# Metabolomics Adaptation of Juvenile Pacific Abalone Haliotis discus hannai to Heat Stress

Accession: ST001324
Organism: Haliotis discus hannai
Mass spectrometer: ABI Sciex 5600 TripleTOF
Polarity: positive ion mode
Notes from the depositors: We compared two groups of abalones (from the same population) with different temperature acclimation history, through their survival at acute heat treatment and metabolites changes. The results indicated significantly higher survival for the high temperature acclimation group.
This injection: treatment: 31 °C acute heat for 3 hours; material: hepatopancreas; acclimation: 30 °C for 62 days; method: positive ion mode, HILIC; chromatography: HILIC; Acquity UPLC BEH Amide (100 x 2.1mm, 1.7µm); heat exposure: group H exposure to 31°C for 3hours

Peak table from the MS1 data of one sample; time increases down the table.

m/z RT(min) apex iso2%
774.260 3.02 2.1e3 -
458.342 3.02 1.9e3 -
255.169 3.02 1.7e3 -
272.195 3.03 9.0e3 -
278.106 3.03 8.7e3 -
429.315 3.03 6.9e3 -
416.321 3.03 6.8e3 -
196.095 3.03 6.4e3 -
328.258 3.03 5.2e3 -
118.085 3.03 5.2e3 -
244.129 3.03 4.1e3 -
241.153 3.03 4.0e3 -
782.398 3.03 3.6e3 -
354.237 3.03 3.5e3 -
184.132 3.03 3.4e3 -
555.256 3.03 3.3e3 -
199.151 3.03 3.3e3 -
387.259 3.03 3.2e3 -
708.302 3.03 3.1e3 -
447.344 3.03 2.8e3 -
336.251 3.03 2.3e3 -
779.285 3.03 2.2e3 -
314.242 3.03 2.0e3 -
273.143 3.03 2.0e3 -
182.027 3.03 1.9e3 -
304.164 3.03 1.8e3 -
566.307 3.04 8.4e3 -
410.288 3.04 3.0e3 -
307.094 3.04 2.4e3 -
395.250 3.04 1.8e3 -
202.142 3.04 1.7e3 -
355.131 3.04 1.7e3 -
907.578 3.04 1.7e3 -
476.275 3.05 1.8e4 -
560.332 3.05 1.1e4 -
436.281 3.05 8.4e3 -
112.050 3.05 6.5e3 -
313.272 3.05 3.8e3 -
179.945 3.05 3.3e3 -
81.069 3.05 2.8e3 -
492.240 3.05 2.6e3 -
280.670 3.05 2.2e3 -
474.259 3.06 6.0e3 -
536.329 3.06 5.1e3 -
420.214 3.06 3.6e3 -
260.232 3.06 2.5e3 -
251.184 3.06 2.0e3 -
293.053 3.06 1.9e3 -
388.302 3.06 1.9e3 -
155.128 3.06 1.7e3 -
231.169 3.07 2.1e4 2
317.139 3.07 1.2e4 13
452.275 3.07 1.1e4 -
394.977 3.07 8.2e3 49
392.977 3.07 4.1e3 -
358.258 3.07 3.7e3 -
469.336 3.07 3.2e3 -
430.316 3.07 2.6e3 -
534.282 3.07 1.9e3 -
420.993 3.09 6.2e3 53
126.065 3.09 3.3e3 -
418.995 3.09 3.3e3 -
540.305 3.09 3.2e3 -
386.287 3.09 2.3e3 -
387.295 3.09 2.2e3 -
337.158 3.09 2.1e3 -
462.259 3.09 1.8e3 -
454.344 3.11 1.4e4 -
141.137 3.11 1.0e4 -
170.153 3.11 4.4e3 -
374.300 3.11 3.5e3 -
408.248 3.11 3.0e3 -
356.242 3.11 2.7e3 -
293.169 3.11 1.8e3 -
441.341 3.12 2.6e3 -
413.347 3.12 2.0e3 -
435.330 3.12 1.7e3 -
152.069 3.14 1.9e4 -
566.306 3.14 1.3e4 -
449.372 3.14 3.3e3 -
491.318 3.14 1.8e3 -
576.326 3.15 4.9e3 -
456.330 3.15 4.0e3 -
524.260 3.15 3.8e3 -
518.286 3.15 3.6e3 -
301.044 3.15 2.4e3 -
384.272 3.15 2.2e3 -
143.054 3.16 1.2e4 -
140.000 3.16 7.7e3 -
180.977 3.16 4.1e3 -
119.990 3.16 4.1e3 -
538.347 3.16 3.2e3 -
240.985 3.16 3.1e3 -
90.915 3.16 2.9e3 -
452.298 3.16 2.8e3 -
182.047 3.17 1.5e4 -
82.997 3.17 3.0e3 -
126.021 3.17 2.3e3 -
574.311 3.17 2.0e3 -
293.053 3.17 1.8e3 -
225.089 3.19 7.2e3 -
295.163 3.19 5.6e3 -
256.963 3.19 5.6e3 -
394.249 3.19 4.5e3 -
394.976 3.20 6.2e3 -
160.132 3.20 4.5e3 -
748.287 3.20 3.5e3 -
419.248 3.20 3.4e3 -
396.974 3.20 3.1e3 -
250.093 3.20 2.1e3 -
470.209 3.21 2.0e3 -
576.327 3.24 4.0e3 -
71.951 3.24 3.5e3 -
455.187 3.25 1.8e4 -
351.224 3.25 2.7e3 16
534.280 3.25 2.4e3 -
294.177 3.25 1.9e3 -
393.245 3.26 2.0e4 -
346.256 3.26 1.3e4 -
280.162 3.26 5.1e3 -
158.128 3.26 4.5e3 -
285.227 3.26 3.0e3 -
768.474 3.26 2.0e3 -
384.237 3.26 1.8e3 -
167.078 3.27 1.1e4 -
249.156 3.27 6.3e3 -
237.156 3.27 6.0e3 -
506.329 3.27 1.8e3 -
407.224 3.27 1.8e3 -
392.234 3.29 5.2e3 -
263.105 3.29 2.5e3 -
343.268 3.29 1.9e3 -
552.290 3.30 1.2e4 -
423.185 3.30 7.8e3 -
750.303 3.30 4.1e3 16
256.047 3.31 4.6e3 -
190.089 3.31 2.1e3 -
374.140 3.31 1.8e3 -
399.126 3.32 2.0e4 -
152.069 3.32 8.6e3 -
245.185 3.32 8.5e3 -
415.098 3.32 4.1e3 -
853.436 3.32 3.9e3 -
402.282 3.32 3.8e3 -
98.070 3.32 3.0e3 -
475.111 3.32 3.0e3 -
627.404 3.32 1.8e3 -
290.085 3.32 1.7e3 -
831.457 3.32 1.7e3 -
145.096 3.34 1.4e4 -
100.075 3.34 1.2e4 -
315.227 3.34 9.8e3 7
111.043 3.34 8.9e3 -
267.132 3.34 6.6e3 -
484.347 3.34 4.8e3 -
428.298 3.34 3.7e3 -
409.240 3.34 3.7e3 -
387.258 3.34 3.5e3 -
426.282 3.34 2.6e3 -
214.142 3.34 2.5e3 -
455.346 3.34 2.3e3 -
261.144 3.34 2.0e3 -
253.152 3.34 1.9e3 -
425.200 3.34 1.8e3 -
337.209 3.34 1.8e3 -
268.103 3.35 1.0e4 -
220.129 3.35 6.5e3 -
216.178 3.35 6.3e3 -
229.154 3.35 4.3e3 -
114.090 3.35 4.1e3 -
121.063 3.35 3.7e3 -
250.092 3.35 3.5e3 -
339.774 3.35 2.5e3 -
301.211 3.35 2.3e3 -
440.243 3.35 1.7e3 -
162.147 3.36 3.0e3 -
400.267 3.36 2.0e3 -
201.158 3.36 2.0e3 -
664.342 3.36 1.8e3 -
287.195 3.36 1.7e3 -
303.123 3.37 4.9e3 -
442.325 3.37 2.9e3 -
800.463 3.37 2.8e3 24
552.291 3.39 8.9e3 -
475.323 3.40 1.9e4 -
295.121 3.40 1.9e4 -
575.121 3.40 8.1e3 -
662.328 3.40 2.1e3 -
650.505 3.41 1.5e4 12
367.053 3.41 1.2e4 -
119.034 3.41 1.2e4 -
556.142 3.41 6.9e3 -
127.097 3.41 6.7e3 -
510.243 3.41 5.6e3 -
635.135 3.41 5.1e3 -
619.157 3.41 3.0e3 -
136.631 3.42 3.5e3 -
333.174 3.42 3.1e3 -
359.299 3.42 1.9e3 -
137.638 3.43 1.6e4 -
161.039 3.43 1.2e4 -
106.028 3.43 1.1e4 -
351.076 3.43 4.0e3 30
152.069 3.43 3.8e3 -
718.174 3.43 3.4e3 -
712.155 3.43 1.9e3 -
93.782 3.43 1.9e3 -
236.021 3.44 1.3e4 -
196.107 3.44 8.6e3 -
80.049 3.44 5.2e3 -
108.079 3.44 3.0e3 -
581.130 3.44 2.3e3 -
96.044 3.44 2.2e3 -
703.201 3.44 1.9e3 -
220.045 3.45 7.5e3 -
92.049 3.45 2.4e3 -
120.899 3.45 2.3e3 -
185.128 3.45 2.0e3 -
207.030 3.45 2.0e3 -
170.046 3.46 1.9e4 -
116.046 3.46 1.8e4 -
93.057 3.46 7.2e3 -
316.221 3.46 7.0e3 -
313.055 3.46 4.9e3 -
329.004 3.46 2.8e3 -
180.980 3.46 2.5e3 -
178.008 3.46 2.0e3 -
301.141 3.47 3.6e3 -
482.402 3.47 3.2e3 -
401.190 3.47 2.8e3 -
256.298 3.47 2.4e3 -
265.129 3.48 1.1e4 -
197.104 3.48 3.0e3 -
132.020 3.48 2.4e3 -
282.050 3.48 2.2e3 -
622.240 3.48 1.8e3 -
295.121 3.49 2.1e4 -
528.265 3.49 1.2e4 -
118.902 3.49 8.6e3 -
81.069 3.49 3.0e3 -
200.058 3.49 2.7e3 -
686.199 3.49 2.2e3 -
386.203 3.49 2.0e3 -
279.158 3.50 9.8e3 -
336.200 3.50 4.3e3 -
473.245 3.50 3.7e3 -
180.976 3.50 3.7e3 -
267.144 3.50 2.2e3 -
338.968 3.50 1.9e3 -
621.231 3.50 1.8e3 -
575.125 3.50 1.8e3 -
499.231 3.50 1.8e3 -
391.217 3.51 1.1e4 -
203.111 3.51 8.9e3 -
71.012 3.51 3.8e3 -
374.203 3.51 1.8e3 -
654.451 3.52 1.7e4 10
307.042 3.52 1.2e4 13
219.089 3.52 5.4e3 -
74.059 3.52 4.6e3 -
409.240 3.52 3.1e3 -
105.069 3.52 2.8e3 -
393.245 3.53 1.7e4 -
182.066 3.53 7.8e3 -
442.325 3.53 6.7e3 20
316.232 3.53 4.9e3 -
190.012 3.53 4.2e3 -
619.411 3.53 3.9e3 -
162.147 3.53 3.6e3 -
180.068 3.53 3.4e3 -
220.060 3.53 2.8e3 -
552.327 3.53 2.6e3 -
113.082 3.53 2.5e3 -
598.434 3.53 2.3e3 -
121.100 3.53 2.3e3 -
464.307 3.53 2.2e3 -
150.026 3.53 1.7e3 -
174.037 3.54 1.6e4 -
184.042 3.54 1.3e4 -
498.399 3.54 9.8e3 -
442.117 3.54 9.6e3 -
607.251 3.54 6.7e3 -
280.162 3.54 5.8e3 -
605.236 3.54 4.3e3 -
608.254 3.54 4.3e3 -
278.030 3.54 3.9e3 -
135.029 3.54 3.6e3 -
251.184 3.54 3.0e3 -
553.243 3.54 3.0e3 -
293.994 3.54 2.2e3 -
491.315 3.54 1.7e3 -
574.310 3.55 5.9e3 -
237.156 3.55 5.5e3 -
510.315 3.55 4.4e3 -
452.199 3.55 3.1e3 -
250.091 3.55 2.2e3 -
389.202 3.55 2.0e3 -
201.158 3.55 1.9e3 -
489.241 3.55 1.8e3 -
526.429 3.55 1.8e3 -
293.169 3.56 2.1e4 -
572.295 3.56 1.6e4 -
231.169 3.56 7.1e3 -
597.430 3.56 6.3e3 -
249.156 3.56 5.3e3 -
314.277 3.56 3.1e3 -
331.123 3.56 2.9e3 -
351.222 3.56 2.5e3 -
340.258 3.56 1.8e3 -
275.159 3.57 1.8e4 -
429.315 3.57 4.1e3 -
294.176 3.57 3.5e3 -
330.246 3.57 3.3e3 -
305.188 3.57 3.0e3 -
268.104 3.58 1.1e4 -
290.085 3.58 1.1e4 -
272.196 3.58 7.2e3 -
599.323 3.58 6.6e3 -
361.272 3.58 6.1e3 -
428.310 3.58 5.0e3 -
445.300 3.58 4.8e3 -
568.262 3.58 4.6e3 -
558.162 3.58 3.8e3 -
400.267 3.58 3.6e3 -
615.289 3.58 2.7e3 -
298.211 3.58 2.2e3 -
411.191 3.58 2.2e3 -
317.213 3.58 1.8e3 -
327.139 3.58 1.7e3 -
387.258 3.59 5.7e3 -
394.192 3.59 4.9e3 -
402.282 3.59 1.7e3 -
221.083 3.59 1.7e3 -
231.133 3.60 2.0e4 -
271.125 3.60 1.4e4 -
168.065 3.60 8.7e3 -
243.169 3.60 5.6e3 -
359.256 3.60 4.5e3 -
566.245 3.60 3.7e3 -
213.122 3.60 3.2e3 -
184.132 3.60 2.7e3 -
347.769 3.60 2.4e3 -
582.211 3.60 2.4e3 -
210.988 3.60 2.0e3 -
329.242 3.62 1.3e4 -
118.085 3.62 6.8e3 -
223.106 3.62 4.6e3 -
395.177 3.62 4.5e3 -
98.070 3.62 3.1e3 -
214.143 3.62 2.9e3 -
241.155 3.62 2.6e3 -
125.089 3.62 2.6e3 -
173.065 3.62 2.3e3 -
228.053 3.62 2.2e3 -
120.080 3.62 2.2e3 -
212.127 3.62 2.0e3 -
230.137 3.62 1.7e3 -
85.075 3.63 1.2e4 -
560.280 3.63 8.8e3 -
110.070 3.63 8.3e3 -
261.106 3.63 5.7e3 -
189.042 3.63 5.0e3 -
148.059 3.63 4.6e3 -
170.011 3.63 4.0e3 -
114.090 3.63 3.9e3 -
301.211 3.63 3.5e3 -
345.285 3.63 3.0e3 -
154.042 3.63 2.9e3 -
128.984 3.63 2.9e3 -
347.227 3.63 2.5e3 -
308.196 3.63 2.4e3 -
233.123 3.63 2.3e3 -
306.165 3.63 2.3e3 -
240.999 3.63 1.8e3 -
374.253 3.64 1.1e4 -
167.079 3.64 1.1e4 -
202.142 3.65 2.0e4 -
330.226 3.65 6.9e3 -
321.170 3.65 4.4e3 -
334.764 3.65 2.6e3 -
408.995 3.65 2.2e3 -
187.094 3.66 1.5e4 -
664.342 3.66 3.2e3 -
332.242 3.66 2.4e3 -
497.354 3.66 2.4e3 -
558.265 3.68 1.8e4 -
647.314 3.68 7.9e3 -
992.411 3.68 3.8e3 -
469.335 3.68 3.1e3 -
245.417 3.68 2.9e3 -
82.052 3.68 2.7e3 -
445.115 3.68 2.5e3 -
354.237 3.68 2.3e3 -
818.470 3.68 2.1e3 -
774.346 3.69 2.1e4 -
356.184 3.69 1.4e4 -
659.246 3.69 1.4e4 -
796.329 3.69 1.0e4 -
526.312 3.69 8.6e3 -
812.292 3.69 5.2e3 -
